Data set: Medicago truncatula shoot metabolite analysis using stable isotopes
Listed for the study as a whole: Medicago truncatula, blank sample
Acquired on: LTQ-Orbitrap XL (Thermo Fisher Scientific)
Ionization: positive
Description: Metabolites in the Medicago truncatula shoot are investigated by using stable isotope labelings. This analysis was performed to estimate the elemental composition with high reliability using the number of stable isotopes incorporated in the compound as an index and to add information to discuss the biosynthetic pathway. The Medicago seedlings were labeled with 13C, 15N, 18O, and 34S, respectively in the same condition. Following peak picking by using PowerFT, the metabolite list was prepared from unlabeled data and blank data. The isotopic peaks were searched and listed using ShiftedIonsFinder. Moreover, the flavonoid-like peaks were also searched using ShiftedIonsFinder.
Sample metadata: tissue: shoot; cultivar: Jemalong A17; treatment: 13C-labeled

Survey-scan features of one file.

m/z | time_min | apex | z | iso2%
131.129 | 5.17 | 1.5e6 | - | -
152.130 | 5.22 | 9.5e5 | - | -
147.113 | 5.25 | 1.7e6 | 1 | 8
153.133 | 5.25 | 1.2e6 | - | -
131.129 | 5.31 | 6.8e6 | - | -
132.133 | 5.39 | 1.8e6 | - | -
134.139 | 5.39 | 1.3e6 | - | -
124.923 | 5.39 | 9.3e5 | - | -
410.849 | 5.41 | 8.9e5 | 1 | -
131.129 | 5.48 | 2.1e7 | 1 | 6
134.139 | 5.48 | 2.2e6 | - | -
135.143 | 5.51 | 3.1e6 | 1 | 2
131.129 | 5.53 | 1.9e7 | 1 | 7
169.085 | 5.53 | 1.7e6 | 1 | 6
136.146 | 5.56 | 4.2e6 | - | -
258.900 | 5.56 | 2.0e6 | - | -
494.811 | 5.56 | 9.1e5 | 1 | 27
578.772 | 5.56 | 8.9e5 | 1 | 34
122.925 | 5.58 | 1.5e7 | - | -
106.951 | 5.58 | 2.3e6 | - | -
426.823 | 5.58 | 2.1e6 | 1 | 29
510.785 | 5.58 | 2.0e6 | 1 | 39
342.861 | 5.58 | 1.7e6 | 1 | 24
594.746 | 5.58 | 1.5e6 | 1 | 44
678.708 | 5.58 | 1.4e6 | 1 | 45
762.669 | 5.58 | 1.1e6 | 1 | 57
662.734 | 5.58 | 8.8e5 | 1 | 41
746.695 | 5.58 | 8.1e5 | 1 | 48
830.657 | 5.58 | 7.8e5 | 1 | 60
206.886 | 5.61 | 7.4e6 | 1 | 22
274.874 | 5.61 | 6.1e6 | 1 | 23
190.912 | 5.61 | 4.1e6 | 1 | 15
358.835 | 5.61 | 3.4e6 | 1 | 30
442.797 | 5.61 | 2.9e6 | 1 | 34
526.758 | 5.61 | 2.7e6 | 1 | 42
610.720 | 5.61 | 1.6e6 | 1 | 50
694.682 | 5.61 | 1.2e6 | 1 | 57
846.631 | 5.61 | 9.4e5 | 1 | 68
778.643 | 5.61 | 9.3e5 | 1 | 59
930.592 | 5.61 | 7.1e5 | 1 | 58
290.848 | 5.63 | 9.3e6 | 1 | 30
458.771 | 5.63 | 2.2e6 | 1 | 43
542.732 | 5.63 | 2.2e6 | 1 | 53
626.694 | 5.63 | 7.5e5 | - | -
122.925 | 5.65 | 1.8e7 | 1 | 15
374.809 | 5.65 | 1.9e6 | - | -
144.024 | 5.65 | 7.9e5 | - | -
206.886 | 5.68 | 7.8e6 | 1 | 21
212.852 | 5.68 | 3.0e6 | - | -
296.814 | 5.68 | 2.4e6 | - | -
174.896 | 5.68 | 2.1e6 | - | -
380.775 | 5.68 | 1.9e6 | - | -
169.091 | 5.68 | 1.4e6 | - | -
280.840 | 5.68 | 1.1e6 | - | -
170.094 | 5.68 | 1.1e6 | - | -
194.033 | 5.70 | 1.5e6 | - | -
231.989 | 5.70 | 1.1e6 | - | -
175.119 | 5.73 | 2.1e7 | - | -
219.095 | 5.73 | 6.5e6 | - | -
218.092 | 5.73 | 5.8e6 | - | -
213.075 | 5.73 | 3.3e6 | - | -
217.088 | 5.73 | 2.9e6 | - | -
177.098 | 5.73 | 2.6e6 | 1 | -
256.048 | 5.73 | 1.5e6 | - | -
216.085 | 5.73 | 1.3e6 | - | -
189.160 | 5.73 | 1.1e6 | - | -
251.031 | 5.73 | 9.7e5 | - | -
197.187 | 5.73 | 9.4e5 | - | -
215.054 | 5.73 | 8.9e5 | - | -
341.013 | 5.73 | 8.0e5 | - | -
196.183 | 5.73 | 7.9e5 | - | -
181.139 | 5.75 | 6.0e7 | 1 | -
180.136 | 5.75 | 5.4e7 | - | -
179.133 | 5.75 | 2.9e7 | 1 | 3
178.129 | 5.75 | 1.2e7 | - | -
176.123 | 5.75 | 8.2e6 | - | -
177.126 | 5.75 | 5.0e6 | 1 | -
360.268 | 5.75 | 4.0e6 | - | -
359.265 | 5.75 | 3.9e6 | - | -
354.248 | 5.75 | 2.5e6 | - | -
398.224 | 5.75 | 1.5e6 | - | -
393.207 | 5.75 | 1.4e6 | - | -
397.221 | 5.75 | 1.3e6 | - | -
214.078 | 5.75 | 9.3e5 | - | -
182.136 | 5.75 | 8.8e5 | - | -
137.074 | 5.77 | 4.3e6 | - | -
136.071 | 5.77 | 1.8e6 | - | -
134.064 | 5.79 | 2.8e6 | 1 | 17
156.077 | 5.79 | 2.2e6 | 1 | -
175.030 | 5.82 | 5.3e6 | - | -
174.027 | 5.82 | 2.5e6 | - | -
173.024 | 5.82 | 1.1e6 | - | -
109.060 | 5.82 | 1.0e6 | - | -
171.017 | 5.82 | 8.0e5 | - | -
159.056 | 5.82 | 7.2e5 | - | -
137.074 | 5.84 | 1.5e8 | 1 | 1
136.071 | 5.84 | 6.3e7 | 1 | 2
135.068 | 5.84 | 3.2e7 | 1 | 9
273.141 | 5.86 | 1.4e7 | 1 | 1
268.125 | 5.86 | 2.0e6 | - | -
408.205 | 5.86 | 1.5e6 | - | -
541.262 | 5.86 | 1.5e6 | 2 | -
543.269 | 5.86 | 1.4e6 | 2 | -
407.202 | 5.86 | 1.3e6 | - | -
540.259 | 5.86 | 1.0e6 | 2 | -
544.272 | 5.86 | 9.5e5 | 1 | -
405.195 | 5.86 | 9.1e5 | - | -
813.397 | 5.86 | 8.3e5 | 1 | 26
267.121 | 5.86 | 8.0e5 | - | -
406.199 | 5.86 | 7.7e5 | - | -
812.393 | 5.86 | 7.4e5 | - | -
137.074 | 5.89 | 1.8e8 | 1 | 1
136.071 | 5.89 | 7.5e7 | 1 | 2
135.068 | 5.89 | 2.9e7 | 1 | 10
134.064 | 5.89 | 1.3e7 | - | -
272.138 | 5.89 | 1.1e7 | - | -
271.135 | 5.89 | 7.6e6 | - | -
269.128 | 5.89 | 5.2e6 | - | -
270.131 | 5.89 | 4.3e6 | - | -
542.266 | 5.89 | 1.4e6 | 2 | -
120.048 | 5.89 | 1.1e6 | - | -
409.209 | 5.89 | 1.1e6 | - | -
133.061 | 5.91 | 2.0e7 | - | -
147.077 | 5.96 | 1.1e6 | - | -
138.058 | 5.96 | 1.0e6 | - | -
137.055 | 5.96 | 8.2e5 | - | -
150.087 | 5.98 | 5.7e6 | 1 | 4
136.071 | 6.00 | 2.6e7 | - | -
152.093 | 6.00 | 1.7e7 | 1 | 1
151.090 | 6.00 | 1.2e7 | 1 | 1
149.083 | 6.00 | 3.2e6 | - | -
134.064 | 6.00 | 3.1e6 | - | -
148.080 | 6.00 | 1.3e6 | - | -
287.157 | 6.00 | 7.2e5 | - | -
150.087 | 6.02 | 6.2e6 | 1 | 4
152.093 | 6.05 | 1.7e7 | 1 | 1
133.061 | 6.05 | 9.0e6 | - | -
184.074 | 6.05 | 1.7e6 | 1 | 18
188.087 | 6.05 | 1.2e6 | - | -
189.090 | 6.05 | 1.1e6 | - | -
187.084 | 6.05 | 7.4e5 | - | -
106.069 | 6.05 | 7.1e5 | - | -
124.079 | 6.07 | 1.6e6 | - | -
137.074 | 6.09 | 2.3e7 | - | -
123.076 | 6.09 | 8.1e5 | - | -
137.074 | 6.12 | 2.2e7 | - | -
265.112 | 6.19 | 1.3e7 | 1 | 5
151.070 | 6.19 | 1.2e6 | - | -
133.060 | 6.19 | 7.5e5 | - | -
152.074 | 6.21 | 3.0e6 | 1 | 1
151.071 | 6.21 | 1.5e6 | - | -
139.098 | 6.21 | 9.0e5 | - | -
108.121 | 6.24 | 2.7e6 | - | -
104.107 | 6.24 | 2.4e6 | 1 | 21
107.117 | 6.24 | 1.4e6 | - | -
109.124 | 6.26 | 2.6e6 | - | -
108.121 | 6.29 | 2.2e6 | - | -
182.123 | 6.29 | 1.0e6 | - | -
181.120 | 6.29 | 9.0e5 | - | -
133.061 | 6.31 | 9.1e5 | - | -
136.071 | 6.36 | 2.1e6 | - | -
177.062 | 6.38 | 2.1e6 | - | -
178.065 | 6.41 | 2.7e6 | - | -
136.063 | 6.41 | 1.9e6 | - | -
181.075 | 6.43 | 2.3e7 | 1 | 1
180.072 | 6.43 | 1.9e7 | - | -
179.069 | 6.43 | 8.4e6 | - | -
360.140 | 6.43 | 4.8e6 | - | -
177.062 | 6.43 | 4.6e6 | - | -
359.137 | 6.43 | 4.1e6 | - | -
136.063 | 6.43 | 2.4e6 | - | -
357.130 | 6.43 | 2.3e6 | - | -
135.060 | 6.43 | 8.8e5 | 1 | -
134.056 | 6.43 | 8.0e5 | - | -
137.066 | 6.46 | 3.7e6 | - | -
361.144 | 6.46 | 2.7e6 | - | -
358.134 | 6.46 | 2.6e6 | - | -
356.127 | 6.46 | 1.3e6 | - | -
316.139 | 6.49 | 8.6e5 | - | -
219.031 | 6.51 | 1.7e6 | - | -
218.028 | 6.51 | 1.4e6 | - | -
122.076 | 6.51 | 1.1e6 | - | -
203.057 | 6.51 | 7.8e5 | - | -
123.079 | 6.51 | 7.3e5 | - | -
181.076 | 6.54 | 9.0e6 | - | -
137.066 | 6.56 | 1.1e6 | - | -
137.074 | 6.64 | 3.7e6 | - | -
136.071 | 6.64 | 1.6e6 | - | -
137.066 | 6.64 | 7.4e5 | - | -
163.065 | 6.66 | 1.5e6 | - | -
162.062 | 6.69 | 1.8e6 | - | -
161.058 | 6.69 | 7.1e5 | - | -
195.088 | 6.71 | 7.8e5 | - | -
120.084 | 6.74 | 4.4e6 | - | -
119.081 | 6.74 | 2.0e6 | - | -
392.117 | 6.74 | 1.4e6 | - | -
533.226 | 6.74 | 8.5e5 | - | -
375.140 | 6.74 | 7.9e5 | - | -
532.223 | 6.74 | 7.6e5 | - | -
377.146 | 6.74 | 7.2e5 | - | -
534.230 | 6.74 | 7.1e5 | 1 | 9
121.088 | 6.77 | 5.5e6 | - | -
116.071 | 6.77 | 1.5e6 | - | -
489.225 | 6.77 | 1.2e6 | - | -
490.228 | 6.77 | 1.1e6 | - | -
391.114 | 6.77 | 1.0e6 | - | -
393.120 | 6.77 | 9.2e5 | - | -
118.078 | 6.77 | 7.8e5 | - | -
371.188 | 6.79 | 5.2e6 | - | -
370.184 | 6.79 | 4.4e6 | - | -
372.191 | 6.79 | 3.9e6 | 1 | 3
369.181 | 6.79 | 2.4e6 | - | -
336.150 | 6.79 | 1.2e6 | - | -
354.161 | 6.79 | 1.1e6 | - | -
335.147 | 6.79 | 1.0e6 | - | -
368.178 | 6.79 | 1.0e6 | - | -
723.338 | 6.79 | 9.9e5 | - | -
353.158 | 6.79 | 9.5e5 | - | -
488.222 | 6.79 | 9.4e5 | - | -
724.342 | 6.79 | 9.0e5 | 1 | 26
337.154 | 6.79 | 8.5e5 | - | -
355.164 | 6.79 | 7.8e5 | - | -
399.219 | 6.79 | 7.7e5 | - | -
722.335 | 6.79 | 7.6e5 | - | -
161.092 | 6.82 | 1.4e6 | 1 | 25
376.143 | 6.82 | 1.0e6 | - | -
138.095 | 6.85 | 1.1e6 | - | -
311.175 | 6.88 | 1.6e6 | - | -
312.179 | 6.88 | 1.6e6 | - | -
310.172 | 6.88 | 1.2e6 | - | -
294.149 | 6.88 | 7.9e5 | - | -
295.152 | 6.88 | 7.8e5 | - | -
127.079 | 6.88 | 7.4e5 | - | -
144.075 | 6.94 | 1.8e6 | 1 | -
145.079 | 6.94 | 1.4e6 | - | -
143.072 | 6.94 | 1.1e6 | 1 | 6
142.069 | 6.96 | 1.2e6 | 1 | 7
138.055 | 6.98 | 2.4e7 | 1 | 12
139.058 | 7.01 | 3.7e7 | 1 | 3
138.055 | 7.01 | 2.8e7 | 1 | 10
144.075 | 7.01 | 8.8e6 | 1 | -
145.079 | 7.01 | 7.1e6 | - | -
143.072 | 7.01 | 5.4e6 | 1 | 1
142.069 | 7.01 | 2.5e6 | 1 | 3
276.106 | 7.01 | 1.5e6 | - | -
277.110 | 7.01 | 1.2e6 | 1 | 15
282.127 | 7.01 | 7.8e5 | - | -
138.055 | 7.05 | 1.6e7 | 1 | 18
137.074 | 7.08 | 1.8e6 | - | -
248.108 | 7.15 | 9.1e5 | - | -
150.122 | 7.15 | 7.5e5 | - | -
144.102 | 7.17 | 1.0e7 | - | -
175.108 | 7.17 | 3.3e6 | 1 | 17
181.128 | 7.17 | 1.1e6 | - | -
182.131 | 7.17 | 9.2e5 | - | -
180.125 | 7.17 | 8.5e5 | - | -
239.084 | 7.17 | 7.9e5 | - | -
234.128 | 7.17 | 7.4e5 | - | -
200.094 | 7.20 | 1.3e6 | - | -
199.091 | 7.20 | 1.3e6 | - | -
248.144 | 7.20 | 1.1e6 | - | -
231.117 | 7.20 | 9.5e5 | 1 | -
247.141 | 7.20 | 9.4e5 | - | -
325.191 | 7.20 | 9.1e5 | - | -
198.088 | 7.20 | 9.0e5 | - | -
326.194 | 7.20 | 7.9e5 | - | -
230.114 | 7.20 | 7.5e5 | - | -
144.102 | 7.22 | 3.8e7 | 1 | 2
308.155 | 7.22 | 5.6e6 | 1 | 2
149.119 | 7.22 | 5.6e6 | - | -
151.126 | 7.22 | 5.4e6 | - | -
287.197 | 7.22 | 5.0e6 | 1 | 4
208.092 | 7.22 | 4.6e6 | 1 | -
207.089 | 7.22 | 3.0e6 | - | -
148.116 | 7.22 | 2.7e6 | - | -
293.217 | 7.22 | 2.2e6 | - | -
170.056 | 7.22 | 1.7e6 | - | -
292.214 | 7.22 | 1.6e6 | - | -
294.220 | 7.22 | 1.6e6 | 1 | -
282.101 | 7.22 | 1.3e6 | - | -
147.112 | 7.22 | 1.1e6 | - | -
202.083 | 7.22 | 1.1e6 | - | -
206.086 | 7.22 | 1.0e6 | - | -
307.152 | 7.22 | 9.1e5 | - | -
205.082 | 7.22 | 8.5e5 | - | -
169.081 | 7.22 | 8.3e5 | - | -
340.124 | 7.22 | 7.9e5 | - | -
291.210 | 7.22 | 7.1e5 | - | -
160.072 | 7.24 | 1.4e6 | - | -
141.079 | 7.24 | 1.0e6 | - | -
140.075 | 7.24 | 7.4e5 | - | -
122.100 | 7.27 | 2.5e6 | 1 | -
151.109 | 7.27 | 1.1e6 | - | -
130.098 | 7.27 | 8.6e5 | - | -
150.106 | 7.27 | 8.2e5 | - | -
118.086 | 7.29 | 3.1e6 | - | -
121.097 | 7.29 | 2.0e6 | 1 | 8
136.107 | 7.29 | 7.9e5 | - | -
120.093 | 7.29 | 7.6e5 | - | -
123.103 | 7.32 | 1.1e7 | - | -
122.100 | 7.32 | 7.3e6 | 1 | -
123.103 | 7.36 | 7.7e6 | - | -
122.100 | 7.36 | 5.1e6 | 1 | -
144.102 | 7.39 | 2.5e6 | - | -
137.074 | 7.41 | 1.6e6 | - | -
338.155 | 7.47 | 8.3e5 | 1 | 6
158.118 | 7.58 | 7.6e5 | - | -
195.088 | 7.67 | 7.4e5 | - | -
137.074 | 7.73 | 9.2e5 | - | -
158.118 | 7.79 | 1.8e6 | 1 | -
144.102 | 7.82 | 2.1e6 | - | -
158.118 | 7.89 | 2.0e6 | 1 | 1
158.118 | 7.95 | 2.1e6 | - | -
123.103 | 8.24 | 7.1e5 | - | -
195.088 | 9.56 | 7.5e5 | - | -
208.092 | 9.63 | 1.3e6 | - | -
146.093 | 10.17 | 3.0e6 | 1 | 4
158.117 | 10.17 | 7.9e5 | - | -
154.072 | 10.20 | 3.1e6 | 1 | 6
141.079 | 10.20 | 2.1e6 | - | -
308.155 | 10.20 | 1.7e6 | 1 | -
151.062 | 10.20 | 8.7e5 | - | -
317.122 | 10.23 | 8.9e5 | - | -
159.121 | 10.23 | 8.0e5 | - | -
208.092 | 11.25 | 9.3e5 | - | -
207.089 | 11.36 | 1.8e6 | - | -
208.092 | 11.48 | 5.3e6 | 1 | 1
207.089 | 11.48 | 2.6e6 | 1 | 9
239.111 | 12.02 | 1.2e6 | - | -
238.108 | 12.02 | 1.0e6 | - | -
237.104 | 12.02 | 1.0e6 | - | -
234.156 | 12.02 | 9.1e5 | - | -
233.152 | 12.02 | 8.4e5 | - | -
232.149 | 12.02 | 8.0e5 | - | -
338.155 | 12.05 | 1.2e6 | 1 | 11
292.170 | 12.25 | 2.6e6 | 1 | 1
291.167 | 12.25 | 2.3e6 | - | -
320.202 | 12.25 | 2.2e6 | 1 | 1
319.198 | 12.25 | 1.9e6 | - | -
297.126 | 12.25 | 1.4e6 | 1 | 2
296.122 | 12.25 | 1.2e6 | - | -
290.164 | 12.25 | 1.2e6 | - | -
318.195 | 12.25 | 9.6e5 | - | -
275.144 | 12.25 | 9.5e5 | 1 | -
274.140 | 12.25 | 8.3e5 | - | -
221.092 | 12.44 | 1.8e6 | 1 | 2
138.122 | 12.44 | 1.1e6 | - | -
137.119 | 12.44 | 8.6e5 | - | -
137.119 | 12.50 | 1.9e6 | - | -
136.116 | 12.55 | 1.9e6 | - | -
138.122 | 12.58 | 7.9e6 | 1 | -
132.102 | 12.58 | 3.3e6 | - | -
134.109 | 12.58 | 1.4e6 | - | -
135.112 | 12.58 | 1.3e6 | 1 | 8
138.122 | 12.60 | 9.4e6 | 1 | -
137.119 | 12.60 | 7.2e6 | 1 | -
132.102 | 12.60 | 3.4e6 | - | -
133.105 | 12.60 | 7.7e5 | - | -
136.116 | 12.63 | 3.4e6 | 1 | 3
135.112 | 12.65 | 1.1e6 | - | -
323.122 | 12.77 | 7.3e5 | - | -
323.623 | 12.77 | 7.1e5 | 2 | -
190.108 | 12.89 | 8.0e5 | - | -
138.122 | 13.00 | 7.1e6 | 1 | 1
137.119 | 13.00 | 6.2e6 | 1 | -
136.116 | 13.00 | 3.1e6 | 1 | 2
132.102 | 13.00 | 1.5e6 | - | -
135.112 | 13.00 | 1.0e6 | 1 | 5
134.109 | 13.00 | 7.9e5 | - | -
138.122 | 13.02 | 6.6e6 | 1 | 1
137.119 | 13.05 | 5.7e6 | - | -
335.148 | 13.11 | 1.3e6 | - | -
336.151 | 13.11 | 1.1e6 | - | -
334.145 | 13.11 | 1.0e6 | - | -
337.155 | 13.11 | 7.2e5 | 1 | 29
277.135 | 13.14 | 9.5e5 | - | -
276.131 | 13.14 | 7.1e5 | - | -
221.092 | 13.76 | 3.2e6 | 1 | 1
203.082 | 13.76 | 9.8e5 | 1 | -
312.121 | 13.89 | 9.0e6 | 1 | 5
311.118 | 13.89 | 1.7e6 | - | -
251.120 | 14.20 | 1.2e6 | 1 | 4
250.117 | 14.20 | 1.1e6 | - | -
229.138 | 14.20 | 8.0e5 | - | -
353.178 | 14.30 | 7.5e5 | - | -
334.217 | 14.41 | 7.9e5 | 1 | -
314.155 | 15.01 | 8.2e5 | 1 | -
126.101 | 15.29 | 8.7e5 | - | -
128.108 | 15.29 | 7.2e5 | - | -
166.086 | 15.32 | 5.2e7 | 1 | 2
174.113 | 15.32 | 2.4e7 | - | -
173.110 | 15.32 | 1.7e7 | - | -
175.117 | 15.32 | 1.5e7 | 1 | -
167.090 | 15.32 | 5.2e6 | 1 | 10
120.081 | 15.32 | 4.7e6 | 1 | 4
127.104 | 15.34 | 2.8e6 | - | -
124.094 | 15.34 | 7.7e5 | - | -
175.117 | 15.36 | 1.6e7 | 1 | -
172.107 | 15.36 | 1.5e7 | 1 | 3
171.103 | 15.36 | 7.8e6 | - | -
